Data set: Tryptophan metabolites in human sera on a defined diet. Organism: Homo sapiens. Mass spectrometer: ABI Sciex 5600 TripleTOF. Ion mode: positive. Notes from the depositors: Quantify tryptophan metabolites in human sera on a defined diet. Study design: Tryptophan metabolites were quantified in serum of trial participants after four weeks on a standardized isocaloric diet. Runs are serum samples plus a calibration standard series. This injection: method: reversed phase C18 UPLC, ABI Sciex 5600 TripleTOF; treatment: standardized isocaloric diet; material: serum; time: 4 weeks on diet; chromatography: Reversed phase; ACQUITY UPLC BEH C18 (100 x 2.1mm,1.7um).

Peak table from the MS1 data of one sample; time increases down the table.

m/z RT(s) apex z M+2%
465.411 989 2.3e2 - -
326.342 989 1.8e2 - -
496.396 989 1.8e2 - -
450.419 989 9.6e1 - -
405.881 989 7.1e1 - -
268.292 991 8.2e2 - -
136.124 991 2.1e2 - -
385.339 991 9.5e1 - -
84.965 991 8.9e1 - -
143.972 991 7.1e1 - -
255.220 991 6.8e1 - -
209.212 991 4.2e1 - -
250.204 996 5.4e2 - -
209.176 996 5.3e2 - -
211.191 996 4.0e2 - -
193.178 996 3.3e2 - -
391.378 996 3.0e2 - -
186.076 996 2.9e2 - -
80.055 996 2.8e2 - -
109.110 996 2.5e2 - -
311.292 996 2.1e2 - -
430.367 996 1.6e2 - -
327.236 996 1.6e2 - -
220.135 996 1.2e2 - -
420.361 996 1.0e2 - -
300.175 996 7.7e1 - -
273.197 996 7.1e1 - -
370.353 998 7.7e2 2 -
399.355 998 7.2e2 1 -
371.358 998 6.1e2 2 -
447.434 998 5.3e2 - -
323.232 998 5.2e2 - -
469.444 998 4.8e2 1 -
384.370 998 4.5e2 2 -
243.237 998 4.4e2 - -
358.348 998 4.0e2 1 -
491.428 998 2.8e2 - -
391.879 998 2.8e2 - -
264.297 998 2.8e2 - -
223.192 998 2.7e2 - -
236.262 998 2.5e2 - -
321.351 998 2.5e2 - -
482.463 998 2.4e2 1 -
123.127 998 2.4e2 - -
398.384 998 2.3e2 - -
365.281 998 2.1e2 - -
137.145 998 2.0e2 - -
472.509 998 1.8e2 - -
321.315 998 1.8e2 - -
351.292 998 1.8e2 - -
371.270 998 1.8e2 - -
349.225 998 1.6e2 - -
342.317 998 1.6e2 - -
179.161 998 1.5e2 - -
467.427 998 1.5e2 - -
379.360 998 1.5e2 - -
433.380 998 1.5e2 - -
481.373 998 1.4e2 - -
360.363 998 1.4e2 - -
300.180 998 1.4e2 - -
308.281 998 1.4e2 - -
283.206 998 1.3e2 - -
411.817 998 1.3e2 - -
431.403 998 1.0e2 - -
239.174 998 1.0e2 - -
433.421 998 9.7e1 - -
407.796 998 8.0e1 - -
295.261 998 6.5e1 - -
155.121 998 5.8e1 - -
270.306 998 5.0e1 - -
499.384 1001 5.3e2 - -
357.293 1001 4.5e2 2 -
427.296 1001 2.3e2 - -
281.276 1001 2.2e2 - -
352.256 1001 2.2e2 - -
398.345 1001 2.0e2 - -
378.368 1001 1.6e2 - -
301.322 1001 1.3e2 - -
367.277 1001 8.6e1 - -
451.430 1001 7.2e1 - -
51.013 1001 6.2e1 - -
99.976 1001 4.9e1 - -
214.203 1003 2.6e2 - -
465.433 1003 2.4e2 - -
438.431 1003 1.7e2 - -
431.435 1003 1.6e2 - -
357.189 1003 1.3e2 - -
407.400 1005 1.3e2 - -
365.842 1005 1.1e2 - -
355.829 1010 6.0e1 - -
343.304 1012 2.1e2 - -
355.208 1012 9.2e1 - -
281.279 1014 6.4e2 - -
283.295 1014 5.6e2 - -
335.163 1014 5.5e2 - -
400.320 1014 5.0e2 - -
170.169 1014 3.1e2 - -
340.321 1014 2.9e2 - -
365.339 1014 2.8e2 - -
163.127 1014 2.6e2 - -
